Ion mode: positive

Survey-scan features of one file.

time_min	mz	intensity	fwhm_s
15.14	100.961	2.1e1	6
15.14	575.409	9.2e0	6
15.14	530.463	7.1e0	3
15.14	568.474	6.1e0	3
15.15	114.018	2.5e1	16
15.15	560.529	2.2e1	6
15.15	592.588	2.1e1	8
15.15	568.590	2.3e1	6
15.15	544.487	1.3e1	5
15.15	601.562	8.1e0	4
15.16	606.600	2.4e1	6
15.16	508.489	2.0e1	6
15.16	506.483	1.6e1	5
15.16	113.521	1.1e1	8
15.16	111.281	1.1e1	6
15.16	651.650	9.5e0	6
15.17	113.967	2.0e1	8
15.17	563.523	1.5e1	3
15.17	642.602	1.4e1	4
15.18	101.012	3.5e1	21
15.18	286.917	3.0e1	8
15.18	356.837	1.0e1	4
15.18	112.120	8.3e0	4
15.18	187.985	6.1e0	2
15.19	538.530	3.0e1	5
15.19	536.526	2.1e1	7
15.19	593.597	1.3e1	4
15.20	215.897	1.6e1	5
15.20	646.636	1.3e1	6
15.20	102.126	1.3e1	6
15.20	147.957	9.4e0	11
15.20	600.544	8.1e0	3
15.20	634.637	2.8e1	7
15.20	102.507	1.3e1	8
15.20	163.992	4.1e0	3
15.21	580.591	3.4e1	13
15.21	145.959	3.3e1	5
15.21	138.983	2.7e1	4
15.21	566.571	2.2e1	8
15.21	582.595	1.7e1	4
15.21	447.265	1.4e1	6
15.21	623.624	1.2e1	6
15.21	467.284	1.1e1	8
15.22	207.025	1.1e1	7
15.23	534.518	2.0e1	5
15.23	103.958	1.8e1	20
15.23	659.630	8.1e0	3
15.24	592.577	2.1e1	6
15.24	715.207	1.7e1	3
15.24	167.991	1.5e1	5
15.24	678.703	8.1e0	6
15.24	391.295	6.1e0	4
15.25	146.984	2.8e1	16
15.25	510.492	2.6e1	5
15.26	562.538	2.3e1	8
15.26	646.640	1.9e1	5
15.26	391.276	1.0e1	3
15.26	101.967	1.3e1	6
15.26	113.514	8.9e0	5
15.27	660.655	1.9e1	3
15.27	508.498	1.7e1	4
15.27	673.656	1.1e1	3
15.27	511.507	1.0e1	2
15.27	527.561	8.1e0	4
15.27	112.867	4.2e0	5
15.28	540.548	2.4e1	5
15.28	560.512	1.7e1	5
15.28	572.533	1.2e1	5
15.28	504.462	8.4e0	4
15.29	538.540	3.2e1	11
15.29	256.923	2.1e1	4
15.29	506.468	1.6e1	4
15.29	158.964	1.6e1	5
15.29	632.652	1.2e1	3
15.29	672.648	1.1e1	5
15.30	138.981	3.2e1	14
15.30	494.482	1.9e1	5
15.30	605.612	1.1e1	7
15.30	149.027	1.1e1	5
15.30	514.527	9.1e0	5
15.31	596.619	1.7e1	4
15.31	100.957	1.5e1	3
15.31	183.964	9.1e0	7
15.31	582.226	6.1e0	5
15.31	552.562	3.4e1	5
15.31	646.624	1.6e1	4
15.31	482.476	1.2e1	5
15.31	508.267	1.1e1	5
15.31	157.080	6.1e0	3
15.32	535.516	1.2e1	5
15.32	716.210	1.0e1	4
15.32	153.962	9.6e0	8
15.32	499.494	5.1e0	5
15.33	117.963	2.3e1	19
15.33	124.967	1.6e1	6
15.33	645.616	1.3e1	4
15.33	102.508	1.2e1	6
15.34	512.525	2.6e1	3
15.34	634.639	2.3e1	6
15.34	113.969	1.4e1	6
15.34	689.679	1.1e1	8
15.34	528.564	9.1e0	5
15.34	111.281	8.1e0	3
15.34	722.622	5.9e0	6
15.35	638.660	1.7e1	3
15.35	577.556	1.5e1	4
15.35	661.644	1.4e1	3
15.35	137.971	9.1e0	7
15.35	545.510	8.1e0	4
15.36	507.284	3.6e1	17
15.36	313.903	1.1e1	2
15.37	592.588	3.6e1	10
15.37	550.544	3.1e1	5
15.37	636.640	2.6e1	5
15.37	520.488	2.5e1	8
15.37	541.561	1.2e1	7
15.37	102.080	9.1e0	6
15.37	511.517	1.1e1	3
15.37	101.967	8.1e0	3
15.37	732.729	5.1e0	4
15.38	549.538	1.4e1	5
15.38	183.967	1.2e1	11
15.38	443.343	1.1e1	4
15.38	509.479	1.0e1	5
15.38	472.511	5.1e0	4
15.39	588.556	2.1e1	4
15.39	484.495	1.5e1	2
15.40	522.511	3.2e1	4
15.40	632.613	2.3e1	5
15.40	553.570	2.0e1	6
15.40	102.130	1.8e1	12
15.40	544.486	1.6e1	4
15.40	631.603	1.5e1	5
15.41	453.792	3.1e1	15
15.41	536.533	2.8e1	9
15.41	100.959	2.0e1	10
15.42	114.018	2.3e1	14
15.42	494.466	1.9e1	4
15.42	605.575	1.8e1	6
15.42	693.641	1.5e1	5
15.42	482.456	1.5e1	4
15.42	694.690	1.1e1	5
15.42	105.957	1.0e1	6
15.42	650.660	1.8e1	6
15.42	494.816	1.7e1	4
15.42	658.635	1.5e1	5
15.42	629.603	9.1e0	5
15.42	306.901	6.1e0	4
15.43	538.545	3.6e1	5
15.43	618.606	2.1e1	7
15.43	607.613	1.7e1	13
15.43	625.648	1.5e1	4
15.43	406.348	9.1e0	7
15.44	634.638	2.7e1	5
15.44	642.605	1.2e1	4
15.44	720.711	1.0e1	6
15.45	604.584	2.9e1	5
15.45	534.503	2.5e1	7
15.45	246.887	1.4e1	3
15.46	245.883	3.5e1	8
15.46	620.617	2.5e1	3
15.46	664.668	2.4e1	3
15.46	927.261	1.9e1	4
15.46	654.578	9.1e0	5
15.46	183.960	8.3e0	4
15.46	207.018	8.1e0	4
15.46	732.731	7.1e0	4
15.47	662.659	2.7e1	6
15.47	636.652	2.1e1	3
15.47	556.575	1.7e1	5
15.47	653.658	1.1e1	3
15.48	524.526	3.7e1	6
15.48	244.895	1.7e1	9
15.48	612.554	1.2e1	4
15.48	102.510	1.1e1	4
15.48	124.090	9.1e0	4
15.48	562.537	2.4e1	2
15.48	699.648	1.1e1	4
15.49	137.971	1.1e1	3
15.49	1024.228	4.1e0	5
15.50	622.618	2.4e1	3
15.50	674.659	2.0e1	7
15.50	760.592	5.1e0	4
15.51	142.994	2.7e1	3
15.51	101.012	2.1e1	12
15.51	660.661	1.8e1	6
15.51	537.526	1.6e1	12
15.51	470.470	1.2e1	7
15.51	112.117	9.1e0	7
15.52	565.555	2.1e1	5
15.52	102.131	1.4e1	4
15.52	677.710	1.1e1	5
15.52	495.483	7.1e0	4
15.52	172.988	5.1e0	4
15.52	571.608	4.1e0	4
15.53	551.542	2.3e1	4
15.53	560.523	2.3e1	16
15.53	647.625	1.6e1	5
15.53	575.632	4.1e0	4
15.53	580.589	3.3e1	2
